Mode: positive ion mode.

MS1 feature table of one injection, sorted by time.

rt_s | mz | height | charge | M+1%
240 | 139.990 | 1.0e1 | - | -
241 | 186.957 | 3.2e1 | - | -
241 | 100.510 | 1.0e1 | - | -
242 | 207.137 | 1.9e1 | - | -
242 | 112.018 | 1.7e1 | - | -
242 | 209.153 | 4.7e1 | - | -
242 | 411.196 | 2.5e1 | - | -
242 | 191.145 | 2.0e1 | - | -
242 | 115.969 | 1.3e1 | - | -
243 | 145.930 | 1.6e1 | - | -
243 | 154.998 | 1.3e1 | - | -
243 | 169.981 | 1.3e1 | - | -
244 | 111.983 | 2.0e1 | - | -
244 | 660.806 | 2.2e1 | - | -
244 | 158.003 | 1.5e1 | - | -
245 | 1151.286 | 3.6e1 | - | -
245 | 310.043 | 1.3e1 | - | -
245 | 110.018 | 1.2e1 | - | -
245 | 159.960 | 9.1e0 | - | -
245 | 664.071 | 4.8e1 | - | -
245 | 330.552 | 2.7e1 | - | -
245 | 1183.216 | 2.6e1 | - | -
246 | 141.960 | 4.6e1 | - | -
246 | 145.935 | 1.4e1 | - | -
247 | 612.166 | 4.6e1 | - | -
247 | 186.961 | 2.7e1 | - | -
247 | 549.170 | 1.3e1 | - | -
248 | 115.966 | 1.4e1 | - | -
248 | 169.054 | 1.1e1 | - | -
249 | 503.027 | 1.4e1 | - | -
250 | 773.188 | 5.1e1 | - | -
250 | 610.261 | 3.4e1 | - | -
250 | 642.279 | 2.2e1 | - | -
250 | 589.267 | 1.6e1 | - | -
250 | 114.974 | 1.0e1 | - | -
250 | 143.964 | 1.0e1 | - | -
251 | 569.189 | 3.7e1 | - | -
251 | 303.143 | 3.5e1 | - | -
251 | 592.238 | 1.3e1 | - | -
251 | 901.644 | 1.0e1 | - | -
251 | 591.606 | 3.8e1 | - | -
251 | 603.103 | 3.0e1 | - | -
251 | 1747.379 | 2.4e1 | - | -
251 | 660.091 | 1.8e1 | - | -
251 | 593.608 | 1.5e1 | - | -
251 | 900.146 | 1.5e1 | - | -
252 | 330.550 | 3.3e1 | 2 | 52
252 | 310.036 | 2.4e1 | - | -
252 | 154.992 | 1.1e1 | - | -
252 | 620.072 | 1.9e1 | - | -
253 | 331.548 | 1.3e1 | - | -
253 | 181.047 | 3.5e1 | - | -
255 | 186.958 | 3.5e1 | - | -
255 | 476.313 | 2.8e1 | - | -
255 | 362.097 | 1.3e1 | - | -
256 | 593.146 | 1.8e1 | - | -
256 | 363.107 | 1.2e1 | - | -
256 | 169.976 | 1.1e1 | - | -
257 | 331.172 | 2.9e1 | - | -
258 | 594.136 | 2.6e1 | - | -
258 | 102.089 | 1.0e1 | - | -
259 | 529.046 | 3.9e1 | - | -
259 | 636.241 | 3.7e1 | - | -
259 | 633.119 | 2.8e1 | - | -
259 | 614.134 | 1.2e1 | - | -
259 | 690.105 | 1.1e1 | - | -
259 | 648.565 | 1.8e1 | - | -
259 | 945.145 | 1.7e1 | - | -
259 | 530.038 | 1.6e1 | - | -
260 | 577.150 | 3.6e1 | - | -
260 | 141.964 | 3.5e1 | - | -
260 | 186.956 | 2.6e1 | - | -
261 | 111.984 | 2.5e1 | - | -
261 | 159.966 | 1.3e1 | - | -
262 | 112.017 | 1.6e1 | - | -
262 | 110.020 | 1.3e1 | - | -
264 | 611.163 | 3.4e1 | - | -
264 | 105.036 | 2.9e1 | - | -
264 | 158.005 | 1.4e1 | - | -
264 | 197.081 | 4.6e1 | - | -
264 | 756.189 | 3.1e1 | - | -
265 | 780.174 | 2.7e1 | - | -
265 | 520.332 | 2.0e1 | - | -
265 | 791.188 | 4.0e1 | - | -
265 | 449.105 | 1.2e1 | - | -
265 | 800.176 | 9.1e0 | - | -
266 | 340.045 | 2.2e1 | - | -
266 | 652.123 | 1.7e1 | - | -
266 | 773.212 | 9.2e0 | - | -
266 | 624.152 | 3.7e1 | - | -
266 | 559.057 | 3.1e1 | - | -
266 | 771.205 | 3.0e1 | - | -
266 | 422.059 | 1.2e1 | - | -
266 | 839.117 | 9.1e0 | - | -
267 | 785.191 | 3.4e1 | - | -
267 | 421.061 | 2.4e1 | - | -
267 | 219.102 | 3.8e1 | - | -
267 | 804.093 | 1.1e1 | - | -
267 | 413.073 | 9.1e0 | - | -
268 | 114.970 | 1.2e1 | - | -
269 | 169.977 | 1.2e1 | - | -
269 | 241.884 | 1.0e1 | - | -
269 | 593.147 | 2.0e1 | - | -
269 | 159.969 | 1.3e1 | - | -
269 | 346.226 | 1.2e1 | - | -
270 | 737.400 | 1.6e1 | - | -
270 | 100.510 | 1.3e1 | - | -
270 | 579.176 | 4.5e1 | - | -
270 | 496.223 | 2.8e1 | - | -
270 | 110.020 | 1.3e1 | - | -
271 | 407.195 | 1.3e1 | - | -
271 | 139.988 | 9.1e0 | - | -
271 | 374.232 | 2.9e1 | - | -
272 | 705.123 | 2.6e1 | - | -
272 | 597.167 | 1.1e1 | - | -
272 | 235.188 | 9.1e0 | - | -
273 | 156.966 | 1.1e1 | - | -
273 | 715.134 | 4.7e1 | - | -
273 | 565.155 | 1.9e1 | - | -
273 | 536.218 | 1.4e1 | - | -
273 | 201.125 | 9.1e0 | - | -
274 | 110.016 | 1.5e1 | - | -
274 | 139.993 | 1.1e1 | - | -
274 | 159.972 | 9.5e0 | - | -
274 | 141.963 | 3.8e1 | - | -
274 | 186.960 | 3.5e1 | - | -
275 | 111.984 | 2.3e1 | - | -
275 | 578.167 | 1.1e1 | - | -
276 | 496.220 | 3.3e1 | - | -
276 | 611.159 | 2.2e1 | - | -
276 | 112.016 | 1.6e1 | - | -
276 | 158.004 | 1.3e1 | - | -
277 | 112.956 | 1.2e1 | - | -
278 | 114.969 | 1.2e1 | - | -
279 | 581.153 | 1.8e1 | - | -
279 | 154.993 | 1.6e1 | - | -
279 | 115.966 | 1.5e1 | - | -
280 | 409.116 | 2.2e1 | - | -
280 | 111.022 | 3.9e1 | - | -
280 | 193.085 | 1.6e1 | - | -
281 | 544.102 | 2.4e1 | - | -
281 | 139.025 | 1.1e1 | - | -
281 | 609.177 | 3.0e1 | - | -
281 | 139.991 | 1.1e1 | - | -
281 | 465.233 | 9.1e0 | - | -
282 | 608.384 | 2.2e1 | - | -
282 | 423.134 | 2.1e1 | - | -
282 | 110.017 | 1.5e1 | - | -
283 | 313.140 | 1.7e1 | - | -
283 | 165.057 | 3.7e1 | - | -
283 | 577.155 | 3.4e1 | - | -
283 | 158.007 | 1.9e1 | - | -
284 | 169.978 | 1.3e1 | - | -
284 | 485.104 | 1.9e1 | - | -
286 | 141.961 | 4.6e1 | - | -
286 | 655.185 | 4.3e1 | - | -
286 | 186.958 | 3.4e1 | - | -
286 | 145.927 | 1.1e1 | - | -
286 | 756.345 | 1.2e1 | - | -
287 | 480.109 | 2.6e1 | - | -
288 | 801.239 | 3.2e1 | - | -
288 | 112.015 | 1.5e1 | - | -
288 | 114.971 | 1.3e1 | - | -
288 | 111.519 | 9.2e0 | - | -
289 | 100.507 | 1.2e1 | - | -
289 | 577.157 | 5.0e1 | - | -
290 | 652.398 | 1.3e1 | - | -
290 | 143.957 | 1.0e1 | - | -
290 | 117.936 | 9.7e0 | - | -
291 | 758.695 | 1.4e1 | - | -
291 | 154.992 | 1.5e1 | - | -
291 | 758.025 | 1.3e1 | 3 | 138
291 | 169.978 | 1.1e1 | - | -
292 | 678.091 | 4.5e1 | - | -
292 | 624.286 | 2.7e1 | - | -
292 | 428.065 | 2.7e1 | - | -
292 | 900.130 | 1.7e1 | - | -
292 | 428.573 | 1.5e1 | - | -
292 | 578.167 | 1.3e1 | - | -
292 | 165.060 | 2.0e1 | - | -
292 | 1627.366 | 1.5e1 | - | -
293 | 745.222 | 3.1e1 | - | -
293 | 815.199 | 2.8e1 | - | -
293 | 1625.344 | 2.8e1 | - | -
293 | 817.222 | 1.5e1 | - | -
293 | 782.648 | 1.4e1 | - | -
293 | 824.630 | 1.9e1 | - | -
293 | 1566.349 | 1.4e1 | - | -
294 | 826.132 | 4.8e1 | 1 | 68
294 | 1594.353 | 4.7e1 | - | -
294 | 797.663 | 3.5e1 | - | -
294 | 786.207 | 1.8e1 | - | -
294 | 414.063 | 1.6e1 | - | -
294 | 1209.727 | 1.0e1 | - | -
294 | 649.085 | 3.4e1 | - | -
294 | 405.079 | 1.4e1 | - | -
295 | 770.203 | 2.9e1 | - | -
295 | 115.968 | 1.9e1 | - | -
295 | 625.185 | 3.3e1 | - | -
296 | 709.108 | 1.8e1 | - | -
296 | 158.011 | 1.2e1 | - | -
296 | 112.014 | 2.2e1 | - | -
297 | 641.183 | 1.2e1 | - | -
298 | 110.019 | 1.5e1 | - | -
298 | 516.164 | 4.8e1 | - | -
298 | 171.992 | 1.2e1 | - | -
299 | 595.165 | 5.1e1 | - | -
299 | 567.175 | 3.4e1 | - | -
299 | 594.268 | 2.6e1 | - | -
299 | 495.132 | 2.5e1 | - | -
300 | 624.290 | 2.3e1 | - | -
301 | 700.188 | 2.3e1 | - | -
301 | 693.157 | 2.1e1 | - | -
301 | 596.165 | 2.1e1 | - | -
303 | 569.314 | 3.8e1 | 1 | 45
303 | 209.158 | 2.1e1 | - | -
303 | 171.995 | 1.4e1 | - | -
303 | 534.206 | 1.8e1 | - | -
304 | 661.178 | 2.3e1 | - | -
304 | 701.182 | 1.5e1 | - | -
305 | 596.281 | 2.6e1 | - | -
305 | 331.086 | 2.0e1 | - | -
305 | 112.960 | 1.1e1 | - | -
305 | 141.961 | 4.4e1 | 1 | 12
305 | 158.002 | 1.4e1 | - | -
305 | 341.145 | 1.0e1 | - | -
306 | 145.932 | 1.2e1 | - | -
306 | 156.964 | 9.9e0 | - | -
306 | 159.966 | 1.2e1 | - | -
307 | 102.091 | 1.1e1 | - | -
308 | 177.060 | 1.6e1 | - | -
309 | 169.979 | 1.5e1 | - | -
310 | 111.981 | 1.8e1 | - | -
310 | 803.220 | 1.6e1 | - | -
310 | 158.000 | 1.0e1 | - | -
311 | 393.203 | 2.8e1 | - | -
311 | 793.178 | 1.9e1 | - | -
311 | 156.969 | 9.1e0 | - | -
311 | 640.206 | 1.1e1 | - | -
312 | 128.950 | 4.6e1 | - | -
312 | 639.190 | 4.6e1 | - | -
312 | 336.187 | 1.6e1 | - | -
312 | 258.887 | 1.2e1 | - | -
313 | 594.283 | 2.5e1 | - | -
313 | 130.006 | 1.2e1 | - | -
313 | 543.180 | 1.0e1 | - | -
313 | 112.017 | 2.0e1 | - | -
314 | 503.198 | 2.6e1 | - | -
314 | 171.994 | 1.5e1 | - | -
314 | 550.245 | 1.4e1 | - | -
314 | 115.971 | 1.1e1 | - | -
314 | 357.132 | 3.9e1 | - | -
315 | 191.145 | 1.3e1 | - | -
316 | 105.035 | 2.1e1 | - | -
317 | 353.084 | 3.2e1 | - | -
317 | 186.960 | 3.9e1 | - | -
317 | 115.966 | 1.6e1 | - | -
317 | 875.178 | 1.5e1 | - | -
317 | 857.170 | 1.1e1 | - | -
319 | 829.179 | 5.2e1 | 1 | 42
319 | 988.267 | 4.3e1 | - | -
319 | 1530.316 | 3.9e1 | - | -
319 | 494.897 | 3.8e1 | - | -
319 | 633.075 | 3.1e1 | 1 | 52
319 | 332.090 | 2.0e1 | - | -
319 | 523.255 | 1.7e1 | - | -
319 | 114.970 | 1.0e1 | - | -
319 | 1041.192 | 3.0e1 | - | -
319 | 525.114 | 2.9e1 | - | -
319 | 591.065 | 1.3e1 | - | -
319 | 426.027 | 1.3e1 | - | -
320 | 757.196 | 4.0e1 | - | -
320 | 546.041 | 2.0e1 | - | -
320 | 515.133 | 2.7e1 | - | -
321 | 845.209 | 3.4e1 | - | -
321 | 169.979 | 1.7e1 | - | -
322 | 424.118 | 2.4e1 | - | -
322 | 112.014 | 2.3e1 | - | -
322 | 156.967 | 1.4e1 | - | -
322 | 133.103 | 3.8e1 | - | -
322 | 149.136 | 1.6e1 | - | -
322 | 112.961 | 1.4e1 | - | -
323 | 115.971 | 1.6e1 | - | -
323 | 209.158 | 1.2e1 | - | -
324 | 520.226 | 2.3e1 | - | -
324 | 117.935 | 1.1e1 | - | -
325 | 159.963 | 1.4e1 | - | -
326 | 102.012 | 9.1e0 | - | -
326 | 186.961 | 3.8e1 | - | -
327 | 520.238 | 2.5e1 | - | -
327 | 115.965 | 2.3e1 | - | -
327 | 145.933 | 1.8e1 | - | -
328 | 149.023 | 1.3e1 | - | -
328 | 112.961 | 1.7e1 | - | -
328 | 110.018 | 1.4e1 | - | -
328 | 139.989 | 1.1e1 | - | -
329 | 241.881 | 1.0e1 | - | -
329 | 159.966 | 1.0e1 | - | -
329 | 110.022 | 1.4e1 | - | -
330 | 158.003 | 1.6e1 | - | -
330 | 143.961 | 1.0e1 | - | -
330 | 236.940 | 1.1e1 | - | -
332 | 746.206 | 4.1e1 | - | -
332 | 964.275 | 1.2e1 | - | -
332 | 760.203 | 2.8e1 | 1 | 77
332 | 154.994 | 1.8e1 | - | -
333 | 754.256 | 4.3e1 | - | -
333 | 711.194 | 3.8e1 | - | -
333 | 491.128 | 2.4e1 | - | -
333 | 145.933 | 1.2e1 | - | -
333 | 672.200 | 1.0e1 | - | -
333 | 755.246 | 2.3e1 | - | -
334 | 835.268 | 1.9e1 | - | -
334 | 514.152 | 1.5e1 | - | -
334 | 801.220 | 4.2e1 | 1 | 37
334 | 159.965 | 1.1e1 | - | -
335 | 715.191 | 2.4e1 | - | -
335 | 595.296 | 2.1e1 | 1 | 48
335 | 158.003 | 1.4e1 | - | -
336 | 169.978 | 1.7e1 | - | -
336 | 171.993 | 1.1e1 | - | -
338 | 159.969 | 1.3e1 | - | -
339 | 660.206 | 3.2e1 | - | -
339 | 997.290 | 1.3e1 | - | -
340 | 141.961 | 4.4e1 | - | -
340 | 803.241 | 3.5e1 | - | -
341 | 115.967 | 1.5e1 | - | -
341 | 117.940 | 1.4e1 | - | -
341 | 100.509 | 1.2e1 | - | -
342 | 102.012 | 9.4e0 | - | -
342 | 172.000 | 1.3e1 | - | -
343 | 156.967 | 1.3e1 | - | -
344 | 773.253 | 2.4e1 | - | -
345 | 186.959 | 4.2e1 | - | -
345 | 110.020 | 1.7e1 | - | -
345 | 772.218 | 2.4e1 | - | -
345 | 182.981 | 1.5e1 | - | -
345 | 331.211 | 1.3e1 | - | -
345 | 100.511 | 1.1e1 | - | -
347 | 112.957 | 1.3e1 | - | -
347 | 145.933 | 1.6e1 | - | -
348 | 139.026 | 9.5e0 | - | -
348 | 666.214 | 1.3e1 | - | -
349 | 413.037 | 4.6e1 | - | -
349 | 353.062 | 1.5e1 | - | -
349 | 635.295 | 1.4e1 | - | -
349 | 112.962 | 1.3e1 | - | -
350 | 468.251 | 1.0e1 | - | -
350 | 580.146 | 3.1e1 | - | -
350 | 581.130 | 1.2e1 | - | -
350 | 100.508 | 1.1e1 | - | -
351 | 759.208 | 2.6e1 | - | -
351 | 719.223 | 9.1e0 | - | -
351 | 115.967 | 1.6e1 | - | -
352 | 111.986 | 2.0e1 | - | -
352 | 110.018 | 1.8e1 | - | -
353 | 159.970 | 1.1e1 | - | -
353 | 182.975 | 1.6e1 | - | -
354 | 477.233 | 2.1e1 | - | -
354 | 171.150 | 1.5e1 | - | -
354 | 145.930 | 1.1e1 | - | -
355 | 112.016 | 2.4e1 | - | -
355 | 508.164 | 1.4e1 | - | -
355 | 111.522 | 1.1e1 | - | -
356 | 775.213 | 2.7e1 | - | -
356 | 171.993 | 1.4e1 | - | -
356 | 232.981 | 9.1e0 | - | -
357 | 111.985 | 2.6e1 | - | -
357 | 121.025 | 1.7e1 | - | -
357 | 237.960 | 3.6e1 | - | -
358 | 111.981 | 2.3e1 | - | -
358 | 527.151 | 2.1e1 | - | -
358 | 158.005 | 1.7e1 | - | -
358 | 143.959 | 1.0e1 | - | -
358 | 159.963 | 1.0e1 | - | -
358 | 154.994 | 1.4e1 | - | -
359 | 1464.094 | 1.6e1 | - | -
360 | 687.189 | 2.5e1 | - | -
360 | 241.884 | 1.5e1 | - | -
362 | 1704.790 | 1.0e1 | - | -
364 | 114.969 | 1.2e1 | - | -
364 | 469.110 | 2.9e1 | - | -
364 | 631.170 | 2.3e1 | 1 | 26
364 | 139.986 | 1.5e1 | - | -
366 | 659.193 | 5.2e1 | 1 | 57
366 | 100.511 | 1.4e1 | - | -
366 | 145.935 | 1.8e1 | - | -
366 | 158.002 | 1.3e1 | - | -
367 | 527.156 | 2.4e1 | - | -
367 | 115.964 | 2.2e1 | - | -
367 | 156.968 | 1.3e1 | - | -
368 | 671.206 | 3.5e1 | - | -
368 | 331.086 | 2.9e1 | - | -
368 | 171.998 | 1.5e1 | - | -
369 | 629.135 | 2.3e1 | - | -
370 | 100.510 | 1.2e1 | - | -
371 | 141.959 | 4.6e1 | - | -
372 | 171.993 | 1.5e1 | - | -
372 | 117.964 | 1.2e1 | - | -
372 | 156.964 | 1.0e1 | - | -
